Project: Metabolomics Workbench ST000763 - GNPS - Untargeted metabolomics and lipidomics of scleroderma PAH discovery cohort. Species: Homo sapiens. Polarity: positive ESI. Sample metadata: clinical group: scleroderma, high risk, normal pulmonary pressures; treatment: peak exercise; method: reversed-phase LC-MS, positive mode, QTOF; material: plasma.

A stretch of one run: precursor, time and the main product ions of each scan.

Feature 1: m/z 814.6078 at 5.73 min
over 60% | 756.551
5 to 25% | 814.601, 184.073

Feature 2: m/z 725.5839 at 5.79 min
over 60% | 666.483
25 to 60% | 542.490

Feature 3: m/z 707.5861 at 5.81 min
over 60% | 707.585
5 to 25% | 184.073, 186.078, 185.076
up to 5% | 187.080, 703.578, 689.571, 188.082

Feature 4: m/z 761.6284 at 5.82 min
over 60% | 703.574
25 to 60% | 184.074
5 to 25% | 761.619

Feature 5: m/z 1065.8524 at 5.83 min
over 60% | 703.574, 725.555
25 to 60% | 1065.838
5 to 25% | 184.073, 666.476
up to 5% | 726.554, 780.541, 542.494

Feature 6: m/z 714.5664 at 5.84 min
over 60% | 573.487, 703.572
25 to 60% | 184.072, 666.479
5 to 25% | 542.487
up to 5% | 704.582

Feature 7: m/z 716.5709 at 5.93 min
over 60% | 698.554, 184.074
25 to 60% | 536.506, 518.495, 264.269, 575.494
5 to 25% | 506.495
up to 5% | 554.516, 252.267, 574.504

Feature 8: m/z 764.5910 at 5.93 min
over 60% | 623.504
25 to 60% | 706.537, 184.074
5 to 25% | 337.275, 579.531

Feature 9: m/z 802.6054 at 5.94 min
over 60% | 744.552
25 to 60% | 743.457
5 to 25% | 619.471, 219.175, 184.074, 220.180, 785.530

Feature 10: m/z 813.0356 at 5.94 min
over 60% | 627.535
25 to 60% | 813.048
5 to 25% | 184.076, 628.545, 752.580, 502.335, 628.521, 341.306, 792.875, 783.039, 804.560, 753.487, 805.539, 794.591

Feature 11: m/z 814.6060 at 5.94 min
over 60% | 756.553
5 to 25% | 184.074, 629.541

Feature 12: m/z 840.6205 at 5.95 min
over 60% | 782.568
5 to 25% | 840.616, 184.074

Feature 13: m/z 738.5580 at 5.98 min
over 60% | 725.552, 597.490
25 to 60% | 692.492, 679.478, 666.485
5 to 25% | 568.500, 542.497, 549.484, 184.074, 555.491, 679.559, 555.531, 313.279
up to 5% | 533.497

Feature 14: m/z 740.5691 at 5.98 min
over 60% | 740.559
25 to 60% | 599.503
5 to 25% | 184.074, 681.503
up to 5% | 729.589, 557.513

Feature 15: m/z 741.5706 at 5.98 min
over 60% | 741.560
25 to 60% | 600.506
5 to 25% | 184.074
up to 5% | 682.500, 599.508, 185.077, 558.511, 682.457, 736.561, 730.589

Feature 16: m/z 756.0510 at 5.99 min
over 60% | 184.074
25 to 60% | 756.048
5 to 25% | 696.470, 572.476
up to 5% | 754.154, 692.489, 568.503, 754.539, 695.468

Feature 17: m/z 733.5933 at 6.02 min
over 60% | 184.073
25 to 60% | 185.076
5 to 25% | 731.215, 125.000

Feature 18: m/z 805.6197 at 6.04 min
over 60% | 805.619
25 to 60% | 184.073
up to 5% | 746.486, 782.566, 622.491, 787.606

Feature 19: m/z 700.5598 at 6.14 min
over 60% | 682.558
25 to 60% | 520.507, 700.570, 264.267
5 to 25% | 502.500, 538.515
up to 5% | 282.278, 252.267

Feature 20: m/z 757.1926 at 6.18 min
over 60% | 184.074
5 to 25% | 185.078, 496.336

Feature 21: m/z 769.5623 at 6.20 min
over 60% | 758.567
5 to 25% | 184.073, 721.478, 759.570, 597.487
up to 5% | 760.578, 761.577, 575.502

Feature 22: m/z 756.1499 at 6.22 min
over 60% | 184.073
up to 5% | 124.996, 185.074

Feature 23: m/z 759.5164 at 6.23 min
over 60% | 184.073
25 to 60% | 185.075
5 to 25% | 757.149, 125.000
up to 5% | 184.961, 86.098, 497.343, 496.339

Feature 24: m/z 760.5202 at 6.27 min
over 60% | 184.073
25 to 60% | 185.076, 186.078
5 to 25% | 758.147, 125.000

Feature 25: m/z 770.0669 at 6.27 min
over 60% | 580.538
25 to 60% | 758.569, 759.573
5 to 25% | 184.073, 581.540, 579.532, 770.059, 721.472, 752.552, 597.482, 722.480
up to 5% | 598.489

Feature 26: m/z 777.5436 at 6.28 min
over 60% | 777.545
5 to 25% | 502.329, 478.328, 575.500
up to 5% | 184.072, 649.426, 737.437, 758.571, 443.252, 637.404, 775.044, 772.528, 185.074, 509.295

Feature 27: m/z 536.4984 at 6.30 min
over 60% | 518.492, 262.254
5 to 25% | 536.499, 500.483, 280.261, 250.255
up to 5% | 488.480

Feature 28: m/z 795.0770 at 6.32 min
over 60% | 784.582, 785.581, 786.587, 184.074
25 to 60% | 787.591, 759.563, 782.555, 780.553, 783.565
5 to 25% | 781.549, 795.067, 745.463, 747.505, 788.598

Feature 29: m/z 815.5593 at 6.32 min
over 60% | 815.559
25 to 60% | 575.502, 716.517
5 to 25% | 184.074, 716.548, 798.542, 504.343, 219.176
up to 5% | 756.509, 755.479, 630.547, 502.326, 742.472, 787.446

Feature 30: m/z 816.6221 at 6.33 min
over 60% | 758.568
5 to 25% | 184.073

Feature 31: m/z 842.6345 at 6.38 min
over 60% | 784.585
25 to 60% | 842.631
5 to 25% | 184.073

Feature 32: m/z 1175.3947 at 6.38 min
over 60% | 784.582
25 to 60% | 807.570, 806.571, 785.586, 782.568, 758.577
5 to 25% | 780.555, 808.574, 781.540, 759.580, 184.072, 758.549, 746.549, 747.569

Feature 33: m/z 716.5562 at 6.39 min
over 60% | 716.552
25 to 60% | 575.503, 184.073

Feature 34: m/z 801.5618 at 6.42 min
over 60% | 184.074
25 to 60% | 801.560, 784.588, 219.175
5 to 25% | 796.586, 463.331, 783.636, 794.571, 795.589, 799.056, 660.540
up to 5% | 660.563

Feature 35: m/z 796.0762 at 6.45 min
over 60% | 184.073
25 to 60% | 784.583, 785.586
5 to 25% | 796.072, 766.576, 747.493, 623.500, 748.496
up to 5% | 624.497, 579.532

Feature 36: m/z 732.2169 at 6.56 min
over 60% | 184.073
5 to 25% | 185.076
up to 5% | 125.001

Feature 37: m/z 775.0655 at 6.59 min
over 60% | 385.273
25 to 60% | 390.276, 184.073, 386.276
5 to 25% | 633.523, 634.523, 760.584, 772.583, 391.280, 185.077, 508.282
up to 5% | 186.076, 292.300

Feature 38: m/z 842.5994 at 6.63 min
over 60% | 842.591
5 to 25% | 784.588, 184.072, 782.559
up to 5% | 504.346, 759.567, 385.266, 701.560, 445.272, 586.316, 577.521, 671.442, 586.345, 657.582

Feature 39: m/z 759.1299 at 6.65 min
over 60% | 184.073
5 to 25% | 185.076

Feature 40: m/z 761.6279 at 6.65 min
over 60% | 184.073
25 to 60% | 185.075
5 to 25% | 759.156, 125.000
up to 5% | 184.962, 86.098, 497.341

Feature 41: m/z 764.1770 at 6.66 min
over 60% | 184.073
25 to 60% | 185.076, 579.533, 186.077
5 to 25% | 761.579, 187.080, 760.577
up to 5% | 125.000

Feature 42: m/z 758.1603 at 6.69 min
over 60% | 184.073

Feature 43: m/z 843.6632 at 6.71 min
over 60% | 760.583
25 to 60% | 834.601, 835.604
5 to 25% | 184.073, 785.584, 784.535

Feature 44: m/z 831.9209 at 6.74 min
over 60% | 184.076, 810.595
25 to 60% | 772.564, 811.602, 773.510, 648.569
5 to 25% | 786.615, 773.602, 772.599, 744.602, 811.625, 812.609, 185.076, 813.686

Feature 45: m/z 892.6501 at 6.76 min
over 60% | 834.598
5 to 25% | 892.659, 184.074

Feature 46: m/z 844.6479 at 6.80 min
over 60% | 786.599
5 to 25% | 184.073

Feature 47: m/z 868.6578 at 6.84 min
over 60% | 810.596
5 to 25% | 868.649, 184.073

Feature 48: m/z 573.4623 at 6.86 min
over 60% | 573.469
25 to 60% | 177.163
5 to 25% | 555.458, 449.345, 203.179, 365.289, 391.332
up to 5% | 419.326, 423.334, 175.149, 395.290, 383.298, 435.328, 215.179

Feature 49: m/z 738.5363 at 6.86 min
over 60% | 738.541
25 to 60% | 361.275
5 to 25% | 378.277, 597.526
up to 5% | 484.279, 280.301, 293.283, 720.537, 203.178, 452.319

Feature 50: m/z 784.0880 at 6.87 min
over 60% | 184.073
5 to 25% | 185.076
up to 5% | 125.000

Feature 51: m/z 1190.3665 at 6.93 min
over 60% | 1190.366, 808.583, 786.599
5 to 25% | 787.601, 184.073, 749.509
up to 5% | 809.591, 788.602, 810.593, 812.619, 834.606, 625.517

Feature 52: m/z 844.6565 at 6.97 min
over 60% | 786.600
25 to 60% | 844.648
5 to 25% | 184.073
up to 5% | 745.569

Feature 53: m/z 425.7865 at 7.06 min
over 60% | 345.211
25 to 60% | 425.785
5 to 25% | 323.230
up to 5% | 86.100, 163.025

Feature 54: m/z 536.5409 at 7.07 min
over 60% | 265.272
25 to 60% | 264.270, 266.276
5 to 25% | 518.524, 283.282, 284.286, 253.271, 252.267, 282.278, 506.515
up to 5% | 254.274

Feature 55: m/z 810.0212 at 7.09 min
over 60% | 184.074
5 to 25% | 626.528, 750.516, 750.557, 626.573, 604.540
up to 5% | 782.628, 625.535, 784.584, 146.983, 86.097, 185.079

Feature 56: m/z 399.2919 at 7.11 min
over 60% | 390.288, 299.167, 199.072
25 to 60% | 162.943, 338.970, 256.957, 319.189
5 to 25% | 100.112, 256.973, 86.093, 57.080, 338.954

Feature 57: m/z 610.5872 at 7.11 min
over 60% | 610.587
5 to 25% | 59.063, 575.495
up to 5% | 339.283, 534.521, 312.261, 338.276, 593.506, 337.277, 369.350, 313.265, 311.265, 264.270, 163.145

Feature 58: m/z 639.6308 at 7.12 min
over 60% | 534.521
25 to 60% | 264.269, 552.534
5 to 25% | 88.113, 516.517, 282.281
up to 5% | 283.261, 270.279, 504.507, 312.299

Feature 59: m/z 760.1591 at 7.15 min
over 60% | 184.074
up to 5% | 185.077

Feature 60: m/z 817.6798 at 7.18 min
over 60% | 817.675
25 to 60% | 759.632, 184.074
up to 5% | 761.584, 465.345, 758.515, 799.667

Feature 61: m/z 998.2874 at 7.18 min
over 60% | 998.284
5 to 25% | 355.070, 429.084, 371.099, 445.119, 963.244, 281.055, 503.111, 341.017
up to 5% | 371.112, 519.139, 266.998, 963.281, 415.046

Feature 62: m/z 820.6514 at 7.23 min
over 60% | 762.599
25 to 60% | 580.537, 184.073, 721.555
5 to 25% | 579.535, 807.630, 720.554

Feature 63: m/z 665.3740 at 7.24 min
over 60% | 623.324, 567.261
25 to 60% | 665.375, 605.313
5 to 25% | 511.201, 215.143, 361.097, 279.115, 159.078, 297.124, 271.204, 335.169, 259.073, 241.064

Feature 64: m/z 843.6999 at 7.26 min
over 60% | 785.649
25 to 60% | 843.689
5 to 25% | 184.073
up to 5% | 787.611

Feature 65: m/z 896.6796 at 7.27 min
over 60% | 838.627
5 to 25% | 184.072

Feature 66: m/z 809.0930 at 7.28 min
over 60% | 749.557, 184.074, 809.096
25 to 60% | 625.581, 625.559, 721.561, 748.563
5 to 25% | 788.636, 580.521, 603.538, 580.564, 789.632, 784.599, 720.564

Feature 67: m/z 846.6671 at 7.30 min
over 60% | 788.615
5 to 25% | 184.073

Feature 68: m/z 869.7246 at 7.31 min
over 60% | 811.667
5 to 25% | 184.073, 869.717, 811.596

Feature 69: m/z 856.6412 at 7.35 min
over 60% | 856.641
5 to 25% | 798.634, 184.074
up to 5% | 739.632

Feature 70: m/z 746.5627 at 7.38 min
over 60% | 605.550
25 to 60% | 184.073

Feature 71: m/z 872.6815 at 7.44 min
over 60% | 814.630
5 to 25% | 184.073

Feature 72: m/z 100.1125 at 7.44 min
over 60% | 55.058, 83.087
25 to 60% | 100.114
up to 5% | 53.042

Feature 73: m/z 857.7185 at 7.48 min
over 60% | 799.657
5 to 25% | 184.074
up to 5% | 758.560

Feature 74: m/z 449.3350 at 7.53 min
over 60% | 419.310
25 to 60% | 449.336
5 to 25% | 410.305, 262.254, 162.946, 419.813, 59.064, 222.022
up to 5% | 417.981

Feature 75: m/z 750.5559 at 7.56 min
over 60% | 750.549
5 to 25% | 88.113, 663.453
up to 5% | 607.390, 551.327, 184.073, 495.265, 88.077, 185.075

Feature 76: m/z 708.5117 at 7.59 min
over 60% | 708.508, 663.450
25 to 60% | 607.391
5 to 25% | 551.327, 495.269
up to 5% | 667.236, 439.202, 383.146, 567.547

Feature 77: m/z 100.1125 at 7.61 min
over 60% | 55.058, 83.088, 100.114
up to 5% | 53.042

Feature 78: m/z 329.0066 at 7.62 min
over 60% | 329.004, 98.985
25 to 60% | 252.995, 174.992, 176.986
5 to 25% | 251.002
up to 5% | 80.973

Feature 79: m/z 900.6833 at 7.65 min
over 60% | 900.672
25 to 60% | 813.684
5 to 25% | 184.072
up to 5% | 840.596, 602.350, 841.539

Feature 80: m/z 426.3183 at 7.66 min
over 60% | 426.318
5 to 25% | 417.313, 264.266, 162.947
up to 5% | 222.021, 307.206, 118.920, 100.113, 404.322, 136.932, 184.076, 411.318, 180.953, 383.163

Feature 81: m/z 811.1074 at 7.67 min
over 60% | 751.576, 627.582
25 to 60% | 184.073
5 to 25% | 626.583, 750.569, 750.588, 811.109, 776.592, 787.662
up to 5% | 808.619, 752.577, 628.616, 587.587, 787.677

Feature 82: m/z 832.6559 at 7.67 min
over 60% | 832.655
5 to 25% | 774.634, 803.116
up to 5% | 630.614, 612.604, 184.076, 517.845, 691.589, 792.546, 649.513, 386.275, 447.342, 446.329, 652.628

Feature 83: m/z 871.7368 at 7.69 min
over 60% | 813.682
5 to 25% | 184.073, 871.735

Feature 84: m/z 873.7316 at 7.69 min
over 60% | 815.688
5 to 25% | 184.073, 814.682

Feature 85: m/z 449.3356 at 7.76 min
over 60% | 449.337
25 to 60% | 59.063, 419.318
5 to 25% | 350.340, 418.837, 410.304, 410.318
up to 5% | 407.226, 390.188, 262.255

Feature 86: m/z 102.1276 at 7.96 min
over 60% | 102.129
25 to 60% | 60.048
5 to 25% | 60.085, 58.068, 74.099
up to 5% | 72.084

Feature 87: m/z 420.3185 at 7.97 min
over 60% | 420.318
5 to 25% | 411.317, 162.949, 264.270, 325.039, 403.231
up to 5% | 185.079, 313.007, 118.922, 222.021, 184.069, 403.244, 213.070, 337.176

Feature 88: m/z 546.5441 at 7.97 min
over 60% | 546.540
25 to 60% | 151.097
up to 5% | 89.061, 347.312, 529.365, 333.309, 100.111, 133.086

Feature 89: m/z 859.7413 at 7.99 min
over 60% | 801.683
25 to 60% | 859.730
5 to 25% | 184.073

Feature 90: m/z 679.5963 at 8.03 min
over 60% | 679.602
25 to 60% | 59.063
5 to 25% | 580.593, 602.591
up to 5% | 579.594, 603.596, 581.541, 562.588, 578.580, 262.253, 561.581, 621.602

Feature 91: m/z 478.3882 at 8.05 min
over 60% | 88.113
25 to 60% | 478.385, 88.077
5 to 25% | 427.836
up to 5% | 427.802, 460.180
